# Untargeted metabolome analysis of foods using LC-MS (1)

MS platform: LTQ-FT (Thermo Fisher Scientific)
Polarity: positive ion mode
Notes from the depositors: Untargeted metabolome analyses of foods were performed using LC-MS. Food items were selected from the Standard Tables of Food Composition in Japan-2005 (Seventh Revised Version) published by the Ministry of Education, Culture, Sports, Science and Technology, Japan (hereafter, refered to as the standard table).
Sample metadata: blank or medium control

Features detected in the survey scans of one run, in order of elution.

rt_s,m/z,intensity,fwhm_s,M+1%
3964,460.327,3.0e3,24,-
3966,789.129,4.5e3,20,-
3966,394.576,3.8e3,13,-
3966,460.338,2.6e3,15,-
3966,502.183,2.6e3,20,-
3968,360.238,3.4e3,69,-
3968,390.267,2.7e3,55,-
3971,789.143,4.8e3,26,-
3971,343.266,3.6e3,20,-
3971,424.930,3.4e3,11,-
3971,1104.786,2.7e3,48,-
3971,359.261,2.7e3,18,-
3973,552.412,4.0e3,15,-
3973,394.581,3.8e3,22,-
3973,392.287,3.6e3,18,-
3973,1380.958,3.4e3,26,-
3973,460.343,2.9e3,35,-
3973,920.659,2.6e3,18,-
3975,364.269,3.7e3,22,-
3975,341.250,3.6e3,30,24
3977,426.288,3.9e3,84,-
3979,613.760,5.6e3,13,-
3979,552.388,3.8e3,18,-
3981,424.916,3.0e3,20,-
3981,394.565,2.9e3,16,-
3981,502.173,2.6e3,28,-
3982,343.266,4.0e3,28,-
3982,327.271,2.4e3,50,-
3986,690.467,5.0e3,17,-
3986,613.751,4.9e3,9,-
3986,359.261,2.6e3,11,-
3986,392.264,2.6e3,43,34
3986,346.258,2.5e3,33,-
3988,355.230,3.6e3,48,-
3988,392.287,3.3e3,15,-
3988,198.185,2.5e3,131,-
3992,789.161,4.6e3,9,-
3992,396.259,2.7e3,58,-
3993,408.277,3.7e3,74,-
3993,460.347,2.6e3,22,-
